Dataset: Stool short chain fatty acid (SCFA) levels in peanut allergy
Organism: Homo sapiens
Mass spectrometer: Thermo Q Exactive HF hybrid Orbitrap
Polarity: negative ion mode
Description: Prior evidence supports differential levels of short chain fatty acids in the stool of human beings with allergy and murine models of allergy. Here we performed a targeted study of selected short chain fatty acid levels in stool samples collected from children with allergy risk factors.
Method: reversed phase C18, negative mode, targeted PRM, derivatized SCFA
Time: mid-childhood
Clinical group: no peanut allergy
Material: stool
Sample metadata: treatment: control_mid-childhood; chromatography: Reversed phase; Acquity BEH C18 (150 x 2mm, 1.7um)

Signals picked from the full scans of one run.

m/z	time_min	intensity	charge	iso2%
163.907	7.02	2.9e4	-	-
321.122	7.03	2.3e4	-	-
308.127	7.03	2.0e4	-	-
283.106	7.03	1.7e4	-	-
314.137	7.03	2.0e4	-	-
240.074	7.03	1.9e4	-	-
188.066	7.03	1.9e4	-	-
236.115	7.03	1.8e4	-	-
263.079	7.03	1.7e4	-	-
241.010	7.03	1.4e4	-	-
216.937	7.04	2.4e4	-	-
214.050	7.04	1.9e4	-	-
225.055	7.04	1.8e4	-	-
294.870	7.04	1.7e4	-	-
170.012	7.04	1.7e4	-	-
243.947	7.04	1.5e4	-	-
174.030	7.04	2.9e4	-	-
304.914	7.04	2.8e4	-	-
224.057	7.04	2.0e4	-	-
187.038	7.04	1.9e4	-	-
337.969	7.05	4.6e4	-	-
309.995	7.05	4.0e4	-	-
182.921	7.05	3.9e4	-	-
174.886	7.05	2.9e4	-	-
294.953	7.05	2.8e4	-	-
320.024	7.05	2.7e4	-	-
198.116	7.05	2.3e4	-	-
275.906	7.05	2.1e4	-	-
154.927	7.05	1.9e4	-	-
227.966	7.05	1.5e4	-	-
229.099	7.05	1.4e4	-	-
327.085	7.06	3.6e4	-	-
215.034	7.06	2.4e4	-	-
176.960	7.06	2.0e4	-	-
339.966	7.06	1.9e4	-	-
226.994	7.06	1.8e4	-	-
254.116	7.06	1.7e4	-	-
294.121	7.06	1.7e4	-	-
302.116	7.06	1.7e4	-	-
182.093	7.06	1.5e4	-	-
311.072	7.06	3.7e4	-	-
297.136	7.06	3.5e4	-	-
159.981	7.06	2.1e4	-	-
263.104	7.06	2.0e4	-	-
347.998	7.06	1.7e4	-	-
282.099	7.06	4.1e4	-	-
237.930	7.06	3.0e4	-	-
259.001	7.06	2.8e4	-	-
268.084	7.06	2.5e4	-	-
463.193	7.06	2.2e4	-	-
171.040	7.06	2.2e4	-	-
317.025	7.06	2.0e4	-	-
311.081	7.07	4.7e4	-	-
313.029	7.07	4.3e4	-	-
248.075	7.07	3.7e4	-	-
311.993	7.07	3.4e4	-	-
206.972	7.07	3.1e4	-	-
204.934	7.07	2.7e4	-	-
150.946	7.07	2.4e4	-	-
245.130	7.07	1.9e4	-	-
305.001	7.07	1.9e4	-	-
182.899	7.07	1.5e4	-	-
170.943	7.07	4.0e4	-	-
259.110	7.07	3.9e4	-	-
170.097	7.07	2.3e4	-	-
163.896	7.07	2.3e4	-	-
292.872	7.07	2.0e4	-	-
199.039	7.08	2.8e4	-	-
355.128	7.08	2.1e4	-	-
251.995	7.08	1.9e4	-	-
288.122	7.08	1.8e4	-	-
242.079	7.08	1.7e4	-	-
207.934	7.08	3.8e4	-	-
238.931	7.08	3.4e4	-	-
422.184	7.08	1.9e4	-	-
340.116	7.09	2.3e4	-	-
234.912	7.09	2.0e4	-	-
245.053	7.09	4.5e4	-	-
359.035	7.09	3.0e4	-	-
352.995	7.09	2.6e4	-	-
420.983	7.09	1.8e4	-	-
228.099	7.10	2.7e4	-	-
288.936	7.10	2.3e4	-	-
186.043	7.10	2.2e4	-	-
209.104	7.10	2.1e4	-	-
187.073	7.10	3.8e4	-	-
206.076	7.10	3.2e4	-	-
279.100	7.10	3.1e4	-	-
330.132	7.10	3.0e4	-	-
294.121	7.10	2.6e4	-	-
268.084	7.10	2.5e4	-	-
183.088	7.10	2.4e4	-	-
311.126	7.10	2.3e4	-	-
171.957	7.10	2.2e4	-	-
254.116	7.10	2.1e4	-	-
174.025	7.10	2.1e4	-	-
226.050	7.10	2.0e4	-	-
205.092	7.10	1.9e4	-	-
150.030	7.10	1.8e4	-	-
271.068	7.11	3.3e4	-	-
378.919	7.11	2.2e4	-	-
276.060	7.11	4.0e4	-	-
275.880	7.11	2.1e4	-	-
203.869	7.11	2.0e4	-	-
202.081	7.11	1.8e4	-	-
180.957	7.12	1.8e4	-	-
156.077	7.12	1.7e4	-	-
178.977	7.13	4.6e4	-	-
187.073	7.13	3.0e4	-	-
232.935	7.13	2.3e4	-	-
261.851	7.13	2.0e4	-	-
213.161	7.13	2.0e4	-	-
320.886	7.13	1.7e4	-	-
244.985	7.13	2.9e4	-	-
199.899	7.13	1.9e4	-	-
217.109	7.13	1.8e4	-	-
205.867	7.13	1.8e4	-	-
246.886	7.14	2.1e4	-	-
208.931	7.14	1.8e4	-	-
154.927	7.14	1.6e4	-	-
187.072	7.15	3.3e4	-	-
265.105	7.15	2.1e4	-	-
290.126	7.15	1.9e4	-	-
217.092	7.15	1.8e4	-	-
154.040	7.15	1.8e4	-	-
161.056	7.15	1.8e4	-	-
304.116	7.15	2.8e4	-	-
254.079	7.15	2.6e4	-	-
296.090	7.15	2.6e4	-	-
221.079	7.15	2.5e4	-	-
306.121	7.15	2.5e4	-	-
317.100	7.15	2.3e4	-	-
313.117	7.15	2.3e4	-	-
249.110	7.15	2.3e4	-	-
294.121	7.15	2.1e4	-	-
333.132	7.15	2.1e4	-	-
195.060	7.15	2.0e4	-	-
281.079	7.15	2.0e4	-	-
326.101	7.15	2.0e4	-	-
208.127	7.16	3.2e4	-	-
268.880	7.16	1.7e4	-	-
262.912	7.16	1.5e4	-	-
168.988	7.16	1.4e4	-	-
182.896	7.16	1.8e4	-	-
235.074	7.17	2.0e4	-	-
172.072	7.17	2.2e4	-	-
213.055	7.17	2.2e4	-	-
245.068	7.17	2.1e4	-	-
206.076	7.17	2.0e4	-	-
263.079	7.18	2.1e4	-	-
327.132	7.18	2.0e4	-	-
163.025	7.18	2.0e4	-	-
369.143	7.18	1.7e4	-	-
256.120	7.18	1.6e4	-	-
227.057	7.18	1.6e4	-	-
163.907	7.19	1.8e4	-	-
245.104	7.19	2.1e4	-	-
228.963	7.19	1.3e4	-	-
292.095	7.20	1.5e4	-	-
150.946	7.21	1.9e4	-	-
337.117	7.22	2.2e4	-	-
279.110	7.22	2.0e4	-	-
308.100	7.22	1.9e4	-	-
299.090	7.22	2.6e4	-	-
213.063	7.22	2.4e4	-	-
224.057	7.22	2.2e4	-	-
254.116	7.22	2.1e4	-	-
187.039	7.22	2.0e4	-	-
246.942	7.22	1.8e4	-	-
276.074	7.22	1.8e4	-	-
335.138	7.22	1.7e4	-	-
232.120	7.22	1.6e4	-	-
283.131	7.22	1.6e4	-	-
246.886	7.23	2.1e4	-	-
262.912	7.23	1.8e4	-	-
174.030	7.23	2.9e4	-	-
331.116	7.23	2.5e4	-	-
271.131	7.23	2.4e4	-	-
153.049	7.23	2.4e4	-	-
208.932	7.23	2.3e4	-	-
268.105	7.23	2.2e4	-	-
307.106	7.23	2.2e4	-	-
306.111	7.23	2.1e4	-	-
367.127	7.23	2.1e4	-	-
199.083	7.23	2.1e4	-	-
225.055	7.23	2.0e4	-	-
260.090	7.23	1.9e4	-	-
206.093	7.23	1.9e4	-	-
277.094	7.23	1.9e4	-	-
198.041	7.23	1.7e4	-	-
236.115	7.23	1.7e4	-	-
202.083	7.23	1.6e4	-	-
241.120	7.23	1.6e4	-	-
330.132	7.24	2.8e4	-	-
186.043	7.24	2.5e4	-	-
225.078	7.24	2.4e4	-	-
182.093	7.24	1.9e4	-	-
319.080	7.24	1.9e4	-	-
215.034	7.24	1.8e4	-	-
355.127	7.24	1.7e4	-	-
254.068	7.24	1.7e4	-	-
154.927	7.24	1.5e4	-	-
311.101	7.24	1.4e4	-	-
255.822	7.24	2.3e4	-	-
188.067	7.25	1.6e4	-	-
307.856	7.25	1.6e4	-	-
346.127	7.25	1.6e4	-	-
205.109	7.25	1.5e4	-	-
226.927	7.25	1.3e4	-	-
160.892	7.25	1.2e4	-	-
246.942	7.26	1.6e4	-	-
338.137	7.26	2.0e4	-	-
259.084	7.26	2.0e4	-	-
290.126	7.26	2.0e4	-	-
235.074	7.26	1.9e4	-	-
269.089	7.26	1.9e4	-	-
304.116	7.26	1.8e4	-	-
351.132	7.26	1.8e4	-	-
170.072	7.26	1.6e4	-	-
327.121	7.26	1.6e4	-	-
216.077	7.26	1.5e4	-	-
204.934	7.27	1.6e4	-	-
169.833	7.27	2.0e4	-	-
161.056	7.29	2.3e4	-	-
240.074	7.29	2.1e4	-	-
333.132	7.29	1.6e4	-	-
256.120	7.29	1.6e4	-	-
251.995	7.29	1.3e4	-	-
232.120	7.29	1.7e4	-	-
306.111	7.29	1.6e4	-	-
234.911	7.29	1.6e4	-	-
279.085	7.29	1.4e4	-	-
290.101	7.29	1.4e4	-	-
171.957	7.30	1.7e4	-	-
199.083	7.30	1.4e4	-	-
237.930	7.31	2.0e4	-	-
162.892	7.31	1.9e4	-	-
246.942	7.31	1.6e4	-	-
228.963	7.31	1.5e4	-	-
337.117	7.31	1.5e4	-	-
202.109	7.31	1.7e4	-	-
260.090	7.31	1.5e4	-	-
168.989	7.32	1.3e4	-	-
255.822	7.32	2.3e4	-	-
257.819	7.32	2.2e4	-	-
169.833	7.32	1.8e4	-	-
292.095	7.33	1.6e4	-	-
300.902	7.33	1.7e4	-	-
296.090	7.34	2.3e4	-	-
205.867	7.34	1.7e4	-	-
215.034	7.34	1.5e4	-	-
159.056	7.34	1.4e4	-	-
233.115	7.34	1.4e4	-	-
332.111	7.34	1.4e4	-	-
241.892	7.34	1.3e4	-	-
251.995	7.34	1.7e4	-	-
159.981	7.34	1.4e4	-	-
199.899	7.35	1.7e4	-	-
154.927	7.35	1.4e4	-	-
208.934	7.35	2.4e4	-	-
204.934	7.36	1.6e4	-	-
248.887	7.36	1.4e4	-	-
212.982	7.36	2.3e4	-	-
163.025	7.36	2.1e4	-	-
337.117	7.36	2.0e4	-	-
288.936	7.36	2.0e4	-	-
231.063	7.37	1.6e4	-	-
221.902	7.37	2.1e4	-	-
378.919	7.37	1.8e4	-	-
331.116	7.38	2.0e4	-	-
161.056	7.38	2.0e4	-	-
170.072	7.38	1.9e4	-	-
279.085	7.38	1.8e4	-	-
326.101	7.38	1.5e4	-	-
174.030	7.38	2.8e4	-	-
268.084	7.38	2.1e4	-	-
228.052	7.38	2.0e4	-	-
263.079	7.38	1.8e4	-	-
184.051	7.38	1.8e4	-	-
318.132	7.38	1.6e4	-	-
174.049	7.38	1.6e4	-	-
182.093	7.38	1.6e4	-	-
291.085	7.38	1.5e4	-	-
320.886	7.39	1.6e4	-	-
187.941	7.39	1.4e4	-	-
236.115	7.39	2.2e4	-	-
276.100	7.39	1.8e4	-	-
206.093	7.39	1.7e4	-	-
152.924	7.40	2.9e4	-	-
159.981	7.40	1.5e4	-	-
199.899	7.40	1.4e4	-	-
217.109	7.42	1.6e4	-	-
205.109	7.43	1.7e4	-	-
322.116	7.43	1.6e4	-	-
214.109	7.44	2.5e4	-	-
255.110	7.44	2.2e4	-	-
245.068	7.44	2.0e4	-	-
251.090	7.44	1.8e4	-	-
281.079	7.44	1.6e4	-	-
257.089	7.44	1.6e4	-	-
331.116	7.44	1.8e4	-	-
317.100	7.44	2.5e4	-	-
304.116	7.44	2.4e4	-	-
263.079	7.44	2.3e4	-	-
254.079	7.44	2.2e4	-	-
197.075	7.44	1.9e4	-	-
163.025	7.44	1.8e4	-	-
332.111	7.44	1.8e4	-	-
175.051	7.44	1.7e4	-	-
182.093	7.44	1.4e4	-	-
187.073	7.46	3.8e4	-	-
236.115	7.46	2.2e4	-	-
235.074	7.46	2.2e4	-	-
279.085	7.46	1.9e4	-	-
352.854	7.46	1.9e4	-	-
156.031	7.46	1.8e4	-	-
253.121	7.46	1.8e4	-	-
167.836	7.46	2.1e4	-	-
162.838	7.46	2.1e4	-	-
265.911	7.46	1.9e4	-	-
257.819	7.46	1.9e4	-	-
275.880	7.46	1.6e4	-	-
232.120	7.47	2.1e4	-	-
225.055	7.47	1.9e4	-	-
262.912	7.47	1.9e4	-	-
228.052	7.48	2.7e4	-	-
199.083	7.48	2.4e4	-	-
278.126	7.48	2.3e4	-	-
256.120	7.48	2.2e4	-	-
170.071	7.48	2.2e4	-	-
291.111	7.48	2.0e4	-	-
266.078	7.48	1.9e4	-	-
307.106	7.48	1.9e4	-	-
162.892	7.48	1.8e4	-	-
265.106	7.48	1.7e4	-	-
326.903	7.48	1.7e4	-	-
260.044	7.49	4.2e4	-	-
323.622	7.49	3.9e4	-	-
187.073	7.49	3.8e4	-	-
420.214	7.49	3.5e4	-	-
208.934	7.49	2.4e4	-	-
216.077	7.49	2.2e4	-	-
281.089	7.49	1.8e4	-	-
290.101	7.49	1.7e4	-	-
365.148	7.49	1.7e4	-	-
346.127	7.50	2.0e4	-	-
240.074	7.50	1.9e4	-	-
188.067	7.50	1.7e4	-	-
251.115	7.50	2.2e4	-	-
182.921	7.50	2.1e4	-	-
241.120	7.50	1.9e4	-	-
281.079	7.50	1.6e4	-	-
174.030	7.51	3.2e4	-	-
268.084	7.51	2.7e4	-	-
254.079	7.51	2.7e4	-	-
292.095	7.51	2.7e4	-	-
241.073	7.51	2.6e4	-	-
163.026	7.51	2.4e4	-	-
173.065	7.51	2.4e4	-	-
199.083	7.51	2.3e4	-	-
263.079	7.51	2.3e4	-	-
180.957	7.51	2.3e4	-	-
343.127	7.51	2.2e4	-	-
206.093	7.51	2.2e4	-	-
156.077	7.51	2.2e4	-	-
336.122	7.51	2.1e4	-	-
254.068	7.51	2.1e4	-	-
198.041	7.51	2.1e4	-	-
186.043	7.51	2.0e4	-	-
290.126	7.51	2.0e4	-	-
215.034	7.51	2.0e4	-	-
187.039	7.51	1.8e4	-	-
296.144	7.53	3.3e4	-	-
208.933	7.53	2.1e4	-	-
150.946	7.53	1.7e4	-	-
352.854	7.53	1.9e4	-	-
309.111	7.54	1.7e4	-	-
162.838	7.54	2.1e4	-	-
378.919	7.54	1.9e4	-	-
217.865	7.54	1.7e4	-	-
182.896	7.54	1.6e4	-	-
228.052	7.55	2.2e4	-	-
191.946	7.55	2.0e4	-	-
271.131	7.55	2.0e4	-	-
260.090	7.55	1.9e4	-	-
175.098	7.55	1.8e4	-	-
273.017	7.55	1.5e4	-	-
221.079	7.55	2.9e4	-	-
327.121	7.55	2.5e4	-	-
269.090	7.55	2.3e4	-	-
188.067	7.55	1.8e4	-	-
320.127	7.55	1.8e4	-	-
369.143	7.55	1.7e4	-	-
253.121	7.55	1.6e4	-	-
151.025	7.56	2.2e4	-	-
167.836	7.56	1.8e4	-	-
261.851	7.56	1.5e4	-	-
215.868	7.56	2.7e4	-	-
289.937	7.56	1.4e4	-	-
187.941	7.56	1.4e4	-	-
